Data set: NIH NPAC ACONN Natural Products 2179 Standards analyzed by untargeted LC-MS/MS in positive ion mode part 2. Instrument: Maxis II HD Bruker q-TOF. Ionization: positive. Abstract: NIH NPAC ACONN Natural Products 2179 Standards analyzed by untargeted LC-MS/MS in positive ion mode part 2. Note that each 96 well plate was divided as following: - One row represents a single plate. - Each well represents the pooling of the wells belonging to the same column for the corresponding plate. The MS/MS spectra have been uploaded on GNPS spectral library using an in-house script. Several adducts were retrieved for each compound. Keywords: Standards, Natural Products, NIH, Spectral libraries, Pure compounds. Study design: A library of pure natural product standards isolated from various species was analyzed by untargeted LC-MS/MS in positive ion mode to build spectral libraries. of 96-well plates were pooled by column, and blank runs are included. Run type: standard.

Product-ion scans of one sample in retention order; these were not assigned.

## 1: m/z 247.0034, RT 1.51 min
M/Z	abundance
90.9022	5
97.0085	6
108.9148	5
109.9755	6
125.0026	21
126.9242	5
140.9963	14
143.0124	46
143.9823	22
153.8916	12
159.0063	100
168.9179	28
168.9911	31
171.9030	19
186.9288	32
187.0028	39
189.9150	10
204.9364	6

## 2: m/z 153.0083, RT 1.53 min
M/Z	abundance
78.9944	28
79.0138	6
87.9059	10
88.9911	17
90.9806	13
97.0070	100
100.9963	10
101.0128	31
101.1377	7
104.9926	19
106.9914	5
108.9852	15
109.0128	23
110.0185	25
111.9894	5
114.0029	7
114.9853	5
118.0151	10
122.9661	15
123.0091	24
132.0173	7
139.0009	18
140.9816	35
141.0147	33
141.9876	22
142.9931	9
143.9674	12
150.9623	9

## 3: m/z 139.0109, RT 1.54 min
M/Z	abundance
76.9648	7
78.9957	40
88.9907	19
90.9784	5
97.0066	100
104.9584	7
109.0111	10
110.0146	6
118.0164	10
120.9911	5
122.9695	9
124.9664	4

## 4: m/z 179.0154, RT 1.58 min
M/Z	abundance
70.0348	5
78.9975	6
79.0233	6
80.9906	4
92.0564	15
96.0067	5
96.9895	8
101.0029	100
106.0075	6
108.9982	11
110.0083	13
115.0056	7
127.0039	5
131.9954	4
134.9557	11
138.9641	13
140.0112	55
140.9953	8
142.9749	30
143.9870	6
152.9656	7
157.0070	5
159.0045	64
168.9643	7
174.9845	14
175.9837	8

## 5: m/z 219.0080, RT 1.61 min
M/Z	abundance
99.0011	5
119.9976	4
122.9855	7
143.9812	29
153.9789	4
156.0646	4
158.9578	5
159.0069	100
219.0103	16

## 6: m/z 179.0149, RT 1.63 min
M/Z	abundance
79.0188	30
80.9917	7
91.0523	21
92.0580	5
92.9904	5
97.0048	11
97.9927	4
99.0055	8
101.0026	68
101.9901	7
106.0099	14
108.0013	5
110.0069	9
117.9988	9
118.9440	5
120.0507	9
127.0098	5
134.9568	15
139.9620	4
140.0106	78
140.9977	11
142.9735	36
143.9824	19
145.9782	5
156.9757	11
159.0070	100
160.9823	6
174.9842	29

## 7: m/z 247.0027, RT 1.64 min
M/Z	abundance
71.9262	5
90.9046	7
95.0105	9
108.9115	6
108.9996	5
109.9767	5
125.0004	24
127.9901	12
140.9964	32
142.9720	6
143.0113	54
143.9836	44
144.9337	9
153.8916	34
157.0105	9
159.0059	100
161.9941	7
168.9179	54
168.9912	37
171.9051	60
171.9765	8
174.9864	5
177.0175	5
186.9264	56
187.0015	69
188.9272	6
189.0276	5
189.9126	15

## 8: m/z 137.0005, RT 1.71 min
M/Z	abundance
77.0011	12
77.9665	7
77.9876	32
78.0136	4
78.9880	7
81.9957	4
86.0033	59
86.9921	76
87.9995	18
95.0097	100
95.9972	60
97.0055	22
103.9922	5
104.0130	71
106.9987	11
116.0090	11
116.1121	6

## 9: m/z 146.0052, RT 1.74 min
M/Z	abundance
70.9598	18
72.9369	31
76.9904	35
86.0009	81
86.9939	54
87.9873	24
90.9482	96
91.9448	28
95.0078	93
95.9966	85
96.9974	34
98.9568	38
100.9397	24
104.0128	66
106.9820	21
107.9751	17
113.0179	26
114.9141	23
116.9077	22
116.9816	38
123.9935	19
124.9870	30
125.9595	13
132.0706	23
134.9187	100
134.9707	16
136.9213	42
138.9769	32

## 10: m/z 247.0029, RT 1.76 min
M/Z	abundance
90.8994	18
97.0061	13
98.9983	9
106.0626	5
108.9084	9
124.9997	16
125.9713	14
126.9243	6
128.1691	4
140.9966	24
143.0114	81
143.9829	46
153.8894	32
153.9438	6
154.0656	5
159.0066	100
166.9926	11
168.9168	38
168.9908	40
171.9037	50
186.9281	89
187.0010	63
189.9146	7
191.9082	5
204.9339	6

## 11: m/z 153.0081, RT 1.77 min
M/Z	abundance
72.8822	9
77.9997	4
78.9952	50
79.0197	5
80.9993	4
90.9781	7
96.9783	6
97.0064	100
101.0119	28
104.9583	8
104.9929	17
105.9648	6
109.0093	22
110.0168	29
118.0160	16
122.9715	10
123.0088	24
123.9918	4
124.9739	4
124.9942	5
132.0129	14
135.0514	5
139.0019	20
140.9500	4
140.9801	39
141.0135	14
141.9879	16
150.9645	8

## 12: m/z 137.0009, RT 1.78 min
M/Z	abundance
74.9708	5
77.9870	24
78.9755	6
86.0021	9
86.0197	5
86.1046	5
86.9926	42
95.0095	100
95.0531	5
95.9974	35
97.0108	7
103.9920	5
104.0157	25
105.9424	5
106.9990	13
116.0067	9
120.9600	12
125.0105	10

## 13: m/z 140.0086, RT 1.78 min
M/Z	abundance
76.0014	12
77.0166	16
78.9589	8
78.9983	30
79.0223	14
80.9995	6
88.9938	15
90.9890	5
97.0065	100
99.0017	42
101.9952	16
105.9638	8
107.9575	13
109.0047	15
110.9837	7
111.0044	7
118.0184	18
123.9735	7
124.9640	21
127.9470	6

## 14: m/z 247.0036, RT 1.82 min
M/Z	abundance
90.9029	12
109.9768	4
124.9976	6
125.9725	10
126.9229	5
140.9785	5
140.9964	9
143.0116	48
143.9814	22
153.8958	10
157.0125	6
159.0066	100
168.9145	30
168.9914	21
171.9032	37
186.9271	44
187.0016	64
189.9114	11
201.0398	4

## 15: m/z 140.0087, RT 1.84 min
M/Z	abundance
78.9814	9
78.9950	20
79.0194	9
79.9983	10
80.9907	17
81.0156	14
88.9902	26
91.9785	8
97.0072	100
98.9650	8
99.0019	85
101.9948	25
104.9571	8
105.9337	10
105.9664	9
106.9536	14
108.9648	16
108.9875	11
115.0174	9
117.0197	20
122.9695	11
124.9656	49
125.0029	17
125.9535	7
126.9668	7
126.9949	6
127.9484	10
137.9465	7

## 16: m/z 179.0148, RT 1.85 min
M/Z	abundance
87.9979	18
88.9972	10
91.0487	12
92.0564	6
97.0065	19
97.9961	9
101.0023	32
105.0464	7
106.0104	12
110.0082	12
119.0128	23
119.9357	8
125.9699	8
131.9895	21
133.0002	7
134.9537	35
140.0100	95
140.9935	13
142.9756	52
143.0132	11
143.9806	9
148.9964	12
150.9576	9
156.9568	8
159.0060	100
160.9907	13
174.9863	15
176.9846	19

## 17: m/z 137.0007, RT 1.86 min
M/Z	abundance
77.0021	5
77.9876	36
86.0020	19
86.9929	71
87.9929	6
95.0083	100
95.9973	65
102.9506	8
103.9921	7
104.0133	42
108.0048	7
116.0046	7

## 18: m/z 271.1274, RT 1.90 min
M/Z	abundance
79.0514	19
96.0831	17
105.0457	19
115.0598	25
123.0037	28
125.0007	31
139.0515	33
140.0367	30
141.0160	43
147.0589	36
148.0376	28
157.0105	67
158.0121	18
162.0897	20
164.0696	22
165.0655	91
166.9989	34
167.0443	37
173.0582	22
185.0032	19
190.0879	22
193.0569	35
194.9902	18
207.1114	68
208.0965	83
211.0764	33
226.1132	30
235.1065	100

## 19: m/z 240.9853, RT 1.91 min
M/Z	abundance
76.9968	5
84.9585	100
86.0056	9
89.0044	5
91.0521	5
102.9701	11
120.9834	18
128.0265	4
129.0177	5
132.0333	5
133.0248	4
134.9775	19
138.0293	4
145.0154	5
148.0397	5
152.9856	17
162.9732	28
163.9591	6
168.9689	6
180.9348	4
180.9827	20
182.0391	7
191.0278	6
193.0685	5
197.1583	4
198.9986	17
219.9780	4
230.0173	4

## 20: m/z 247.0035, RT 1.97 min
M/Z	abundance
79.0224	6
90.9033	17
97.0096	5
108.9131	9
124.9994	27
125.9725	8
126.9282	4
127.9870	5
140.9940	19
143.0106	42
143.9641	12
143.9817	28
153.8921	30
159.0069	100
166.9947	5
168.9154	26
168.9902	23
171.9044	42
171.9765	7
186.9286	47
187.0013	58
189.9126	10
204.9391	9

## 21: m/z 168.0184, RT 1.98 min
M/Z	abundance
77.0082	13
79.0046	11
90.9476	12
92.9903	28
95.0179	6
96.9920	10
99.0053	11
99.9734	11
100.0015	92
101.0040	35
101.9979	77
102.9669	6
102.9955	6
108.0165	100
109.0045	29
110.0098	38
110.9860	7
112.0022	5
115.0183	6
120.9773	18
123.9898	5
129.0148	5
133.9909	8
138.0177	50
138.9928	14
140.9898	8
141.0036	8
151.9976	9

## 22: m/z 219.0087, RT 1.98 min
M/Z	abundance
78.9955	5
97.0060	7
98.9987	6
116.0611	4
118.9735	4
125.9690	7
140.9966	14
143.9839	32
157.0038	5
158.9525	14
159.0064	100
161.0044	6
161.9902	6
200.9963	5
219.0073	10

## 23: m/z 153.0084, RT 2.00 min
M/Z	abundance
74.9291	8
78.9960	42
79.0213	7
85.8873	6
90.9475	6
90.9778	22
96.9758	4
97.0065	100
101.0118	15
104.9952	11
109.0096	7
110.0175	27
116.9855	5
118.0158	12
122.9700	18
123.0077	32
132.0130	15
135.9537	4
137.0245	6
138.9987	12
140.9796	32
141.0156	14
141.9852	19
142.9944	8
143.9705	6

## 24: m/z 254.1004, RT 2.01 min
M/Z	abundance
78.0101	6
94.0402	7
105.0324	16
122.0356	8
132.9574	7
133.0246	6
134.0334	7
137.0580	11
150.0291	68
150.9749	11
151.0349	6
158.9530	17
164.0672	5
165.0542	46
167.0737	5
173.0063	6
177.0208	8
178.0251	18
179.8970	8
191.0668	5
193.0490	100
193.9201	6
195.0453	5
195.0655	6
215.0338	5
236.0646	8
236.0913	70
254.1001	52

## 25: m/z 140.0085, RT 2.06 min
M/Z	abundance
76.9627	12
78.9957	100
88.9893	10
90.9871	8
91.0772	11
93.9557	13
93.9841	13
97.0047	96
98.9846	9
99.0024	28
106.9923	17
108.9853	7
110.0061	17
111.0004	15
116.9976	14
117.0145	32
122.9154	17
122.9761	18
124.9659	69
125.9725	36
126.9680	6
129.9680	10
131.9986	12
140.0122	25

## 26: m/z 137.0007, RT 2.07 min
M/Z	abundance
76.9971	7
77.9874	13
86.0037	25
86.9911	42
87.9950	6
95.0089	100
95.9982	48
96.9965	18
104.0134	48
116.0039	22
125.0088	9

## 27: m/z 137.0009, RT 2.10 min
M/Z	abundance
76.9990	7
77.9876	37
79.0205	8
86.0015	7
86.9925	75
87.1144	6
95.0080	100
95.9985	80
97.0024	36
99.0064	6
104.0142	44
105.0207	14
116.0032	36
116.1258	9
125.0093	30

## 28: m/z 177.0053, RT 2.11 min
M/Z	abundance
86.0032	20
86.9933	13
87.9912	6
95.0087	100
96.0046	24
97.0014	13
104.0136	41
105.0115	8
108.9946	8
116.0056	25
117.0030	12
117.9992	5
125.0114	7
126.0078	9
146.0068	5
147.0044	8

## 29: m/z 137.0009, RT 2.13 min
M/Z	abundance
77.9867	27
82.9661	4
86.0029	38
86.9924	87
87.9278	5
92.9872	6
95.0076	100
95.9986	70
96.9986	8
97.9981	6
104.0139	51
108.0111	6
116.0048	11
125.0083	12

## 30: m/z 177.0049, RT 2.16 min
M/Z	abundance
76.9973	6
77.9865	5
86.0027	20
86.9939	18
87.9918	8
95.0086	100
96.0041	28
97.0009	5
104.0136	47
105.0109	9
108.0001	5
116.0049	17
117.0032	13
117.9992	5
125.0107	10
126.0096	8
137.9982	4
146.0074	9
147.0046	10

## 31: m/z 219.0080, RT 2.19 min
M/Z	abundance
78.9972	5
90.9475	5
90.9872	5
95.0082	4
99.0042	6
122.9854	4
125.9724	18
140.9953	16
141.0950	5
143.9835	49
145.9674	6
152.9687	9
158.9517	9
159.0065	100
161.9949	6
168.9559	7
219.0051	11

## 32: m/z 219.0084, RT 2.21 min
M/Z	abundance
99.0007	5
125.9726	5
140.9976	4
143.9836	33
152.9645	7
158.9518	6
159.0063	100
160.0074	4
219.0092	10

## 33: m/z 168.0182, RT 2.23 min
M/Z	abundance
69.9979	6
87.0197	8
90.9029	8
90.9487	5
91.9868	24
92.9920	18
93.9897	7
96.0134	9
100.0016	99
100.9895	18
101.0056	22
101.9967	87
102.9795	8
102.9901	9
106.9997	5
108.0163	100
109.0077	57
110.0114	7
111.0004	18
120.9771	12
121.9757	5
131.0061	7
137.0109	9
138.0199	36
138.9906	14
152.0024	8
152.9982	8
153.8904	6

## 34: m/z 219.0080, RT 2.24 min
M/Z	abundance
79.0182	5
92.9925	5
99.0021	9
129.0363	4
138.9987	4
140.9951	19
143.9286	5
143.9820	53
144.9872	5
145.9726	5
153.9251	4
158.9567	9
159.0059	100
168.9716	5
201.0043	6
219.0073	6

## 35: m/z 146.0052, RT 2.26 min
M/Z	abundance
71.9289	19
72.9246	17
76.9992	16
77.9897	29
86.0041	34
86.9937	65
88.9092	10
90.9469	61
95.0041	61
95.9978	29
98.9478	12
100.9633	11
104.0130	54
106.9240	21
107.9496	10
107.9940	12
108.9603	9
117.8991	13
117.9701	11
118.9044	11
120.9596	10
124.1635	15
125.0077	12
126.0132	9
134.9177	100
136.9142	18
136.9379	11
137.9326	12

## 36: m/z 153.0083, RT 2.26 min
M/Z	abundance
76.9613	4
78.9949	25
79.0204	5
88.9916	7
97.0076	100
101.0128	29
104.9912	14
106.9744	4
108.9582	5
108.9909	11
110.0161	12
118.0177	5
122.9690	6
123.0084	30
124.9747	4
132.0109	7
138.9996	11
140.9770	18
141.0149	25
141.9840	7

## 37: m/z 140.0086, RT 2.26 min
M/Z	abundance
78.9960	17
80.9841	4
88.9912	22
90.0004	12
90.9683	12
92.9742	16
93.9660	9
93.9822	11
97.0054	100
98.0028	7
98.9765	16
98.9969	37
101.9907	12
108.9871	5
118.9739	10
118.9969	15
120.9888	6
122.9716	10
123.9734	7
124.9644	52
124.9990	7
126.9767	13
133.9662	6

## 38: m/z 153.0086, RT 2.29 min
M/Z	abundance
74.9305	4
78.9968	29
79.0187	4
87.0103	5
90.9785	10
92.0080	4
93.0169	5
97.0062	100
101.0125	24
104.9635	4
104.9955	27
107.0340	5
108.9869	7
109.0086	7
110.0173	17
118.0147	11
122.9692	9
123.0072	21
127.0219	5
132.0116	8
133.9232	4
138.9878	5
140.9795	28
141.0146	32
141.9882	11

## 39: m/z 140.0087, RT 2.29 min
M/Z	abundance
78.9542	16
78.9967	100
80.9889	14
86.9940	24
88.9600	10
96.9801	14
97.0074	55
99.0004	48
101.9913	15
104.0145	12
105.9595	10
106.9451	14
111.9951	10
113.9405	11
114.9880	13
115.0170	18
115.1146	6
117.0142	9
122.9702	32
122.9837	37
124.9637	33
125.0019	28
125.9771	44

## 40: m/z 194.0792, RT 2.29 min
M/Z	abundance
72.9367	7
78.9949	7
79.0205	17
88.9850	9
91.0496	10
95.0364	11
95.0498	11
96.0438	41
97.0063	12
105.0462	22
110.0625	10
119.0464	7
120.0426	7
121.0627	13
133.0533	15
135.0441	11
136.0406	12
138.0558	8
141.0176	27
149.0708	19
151.0725	29
157.0116	18
165.0551	15
167.0084	7
175.0632	7
178.0652	11
179.0592	32
194.0797	100

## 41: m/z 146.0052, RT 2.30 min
M/Z	abundance
70.9566	13
72.9363	37
77.9848	13
78.0065	8
86.0029	65
86.9927	29
87.9064	15
88.9123	6
88.9679	11
90.9290	9
90.9469	39
95.0079	100
95.9990	85
100.9416	12
104.0148	55
106.9243	9
115.9831	7
116.0026	11
116.9093	24
116.9803	6
117.9215	8
118.9688	6
119.9635	6
124.9894	7
125.0097	9
126.9672	8
134.9195	26
136.9273	16

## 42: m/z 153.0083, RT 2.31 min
M/Z	abundance
78.9945	31
79.0172	6
88.9922	7
90.9468	7
90.9772	5
97.0076	100
100.9943	6
101.0146	12
104.9616	6
104.9940	18
108.9464	7
108.9895	16
109.0328	4
110.0191	29
111.0205	7
114.9885	4
122.9710	13
123.0077	11
124.0050	5
126.0538	5
132.0134	7
138.9971	14
140.9790	35
141.0144	27
141.9871	8
142.9934	6

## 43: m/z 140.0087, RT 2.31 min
M/Z	abundance
72.9783	8
76.9667	11
78.9966	29
89.9895	17
97.0073	100
99.0026	57
101.9922	11
106.9517	8
108.9694	12
110.0098	11
117.0062	17
122.9668	25
124.9630	40
125.9620	10
125.9810	16
131.9928	13

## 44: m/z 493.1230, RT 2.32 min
M/Z	abundance
132.0441	6
151.0374	6
152.0450	7
163.0412	8
163.0620	10
178.0635	16
191.0566	9
192.0635	14
193.0556	9
206.0442	6
206.0812	100
207.0838	7
220.0551	10
221.0708	9
234.0759	44
235.0851	17
236.0907	16
247.0371	10
254.1032	7
262.0699	78
263.0761	11
273.0904	7
302.0874	7
304.1000	6
394.1106	6
399.1365	6
412.1292	10
445.1291	7

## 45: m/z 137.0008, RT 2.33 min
M/Z	abundance
77.9860	17
78.9918	7
80.0101	7
86.0028	38
86.9928	84
87.9933	7
95.0088	100
95.9985	89
96.9957	12
100.9345	4
104.0140	47
108.0101	10
116.0064	22
125.0108	4

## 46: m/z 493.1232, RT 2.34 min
M/Z	abundance
132.0509	8
160.9994	10
163.0354	7
165.0539	8
191.0633	8
192.0621	8
193.0502	25
206.0783	46
207.0842	13
218.8028	8
219.0630	7
220.0623	32
220.8822	8
221.0091	11
221.0708	14
234.0743	50
235.0804	39
236.0936	14
262.0699	100
263.0806	11
282.0791	8
286.0625	8
326.1012	7
340.1351	8
355.1755	8
377.1201	11
412.1294	24
430.1440	8

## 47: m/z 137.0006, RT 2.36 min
M/Z	abundance
76.9987	14
77.9878	53
80.0109	5
86.0035	34
86.9928	74
87.9961	7
95.0089	77
95.9983	100
97.0006	14
104.0133	64
105.0085	8
106.9990	5
116.0051	15
118.0027	4
120.9646	5
125.0107	9

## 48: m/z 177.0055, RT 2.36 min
M/Z	abundance
76.9976	4
77.9892	8
86.0025	38
86.9924	27
87.9963	9
95.0082	100
96.0067	48
97.0020	13
104.0134	75
105.0118	16
108.9945	8
109.9899	5
116.0049	29
117.0035	26
117.9970	8
118.9992	5
125.0102	14
126.0061	9
147.0075	10

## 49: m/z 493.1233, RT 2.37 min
M/Z	abundance
92.0498	6
105.0335	10
107.0486	12
133.0511	15
137.0393	5
139.0206	12
149.0463	16
160.0484	9
165.0338	10
167.0143	15
176.0326	5
177.0435	6
178.0510	6
192.0667	8
196.0434	25
206.0815	23
220.0601	12
234.0736	19
235.0832	23
236.0916	8
247.0467	9
262.0709	87
263.0746	9
394.0995	6
411.1205	58
412.1250	23
475.1180	100
476.1208	16

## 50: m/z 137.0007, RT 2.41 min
M/Z	abundance
69.9855	5
77.9855	17
79.0192	5
86.0032	26
86.9914	60
95.0090	100
95.9981	53
97.0014	5
102.9531	6
104.0141	42
116.0070	13
118.0026	6
125.0080	14

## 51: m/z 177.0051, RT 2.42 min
M/Z	abundance
76.9976	6
77.9913	5
86.0022	22
86.9925	21
91.0548	6
95.0086	100
96.0048	26
97.0059	4
104.0134	73
105.0107	9
107.9928	6
108.9925	5
116.0057	31
117.0024	21
117.9995	16
118.9919	4
125.0097	6
126.0086	10
146.0074	9
147.0056	5
